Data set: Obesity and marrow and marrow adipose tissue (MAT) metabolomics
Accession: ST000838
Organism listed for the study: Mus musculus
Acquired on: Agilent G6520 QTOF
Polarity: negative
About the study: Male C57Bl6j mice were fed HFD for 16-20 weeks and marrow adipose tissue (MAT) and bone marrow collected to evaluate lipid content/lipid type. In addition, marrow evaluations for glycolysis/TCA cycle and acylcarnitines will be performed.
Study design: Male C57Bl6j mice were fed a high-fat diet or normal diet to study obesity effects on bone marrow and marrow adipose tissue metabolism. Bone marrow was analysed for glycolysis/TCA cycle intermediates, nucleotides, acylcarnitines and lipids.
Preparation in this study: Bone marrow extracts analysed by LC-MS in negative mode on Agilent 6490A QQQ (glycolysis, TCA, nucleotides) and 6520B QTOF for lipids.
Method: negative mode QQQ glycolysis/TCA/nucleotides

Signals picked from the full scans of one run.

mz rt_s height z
544.306 1634 1.2e3 -
528.288 1634 8.4e2 -
655.350 1634 7.6e2 -
285.103 1634 7.4e2 -
253.021 1635 1.6e3 -
194.990 1635 8.7e2 -
395.872 1635 8.4e2 -
532.315 1636 1.4e3 -
276.055 1636 1.3e3 -
675.355 1636 8.8e2 -
253.220 1637 1.5e3 -
391.255 1637 8.3e2 -
477.275 1638 1.4e3 -
546.316 1638 1.3e3 -
666.336 1638 9.7e2 -
309.180 1638 7.9e2 -
656.331 1638 7.5e2 -
317.096 1639 1.1e3 -
415.184 1639 9.4e2 -
279.163 1639 8.8e2 -
450.310 1639 8.3e2 -
672.347 1639 7.7e2 -
364.242 1639 7.7e2 -
253.023 1640 1.6e3 -
474.264 1640 1.5e3 -
579.334 1640 1.3e3 -
432.267 1640 1.2e3 -
581.367 1640 1.1e3 -
388.987 1640 8.3e2 -
445.251 1641 1.6e3 -
485.271 1641 1.4e3 -
464.274 1641 1.3e3 -
516.291 1641 1.2e3 -
506.298 1641 1.0e3 -
643.357 1641 8.0e2 -
259.819 1641 8.0e2 -
765.352 1641 8.0e2 -
347.211 1641 7.6e2 -
476.321 1642 1.2e3 -
581.359 1642 1.1e3 -
404.995 1642 8.5e2 -
465.280 1642 7.3e2 -
250.985 1643 1.6e3 -
269.251 1643 1.2e3 -
460.235 1643 1.2e3 -
511.294 1643 1.0e3 -
420.227 1643 1.0e3 -
419.012 1643 9.7e2 -
528.293 1643 8.2e2 -
298.159 1643 8.2e2 -
263.059 1643 7.9e2 -
763.344 1643 7.5e2 -
459.300 1644 1.4e3 -
390.132 1644 1.2e3 -
533.313 1644 7.5e2 -
405.001 1644 7.4e2 -
475.295 1645 1.3e3 -
270.907 1645 1.2e3 -
500.268 1645 1.0e3 -
423.260 1645 8.5e2 -
691.371 1645 7.3e2 -
419.016 1646 1.1e3 -
638.334 1647 9.5e2 -
272.886 1647 8.8e2 -
709.360 1647 8.1e2 -
253.019 1648 1.5e3 -
516.283 1648 1.2e3 -
438.969 1648 9.7e2 -
367.889 1648 8.5e2 -
698.355 1648 7.6e2 -
209.067 1649 1.3e3 -
275.107 1649 1.1e3 -
299.824 1649 8.6e2 -
675.353 1649 7.6e2 -
556.335 1649 7.4e2 -
519.282 1650 1.1e3 -
375.184 1650 9.4e2 -
250.985 1651 1.5e3 -
317.098 1651 1.2e3 -
432.261 1651 1.1e3 -
458.226 1651 9.7e2 -
655.337 1651 8.5e2 -
643.367 1651 8.0e2 -
214.917 1652 9.8e2 -
415.185 1652 8.6e2 -
543.294 1652 8.4e2 -
460.241 1653 1.1e3 -
518.289 1653 9.9e2 -
357.001 1653 8.5e2 -
360.145 1654 8.3e2 -
663.355 1655 1.4e3 -
276.053 1655 1.4e3 -
331.924 1655 1.2e3 -
477.268 1655 1.1e3 -
390.136 1655 9.5e2 -
519.288 1655 9.3e2 -
270.902 1655 9.2e2 -
358.161 1655 9.2e2 -
293.894 1656 1.5e3 -
304.066 1656 1.4e3 -
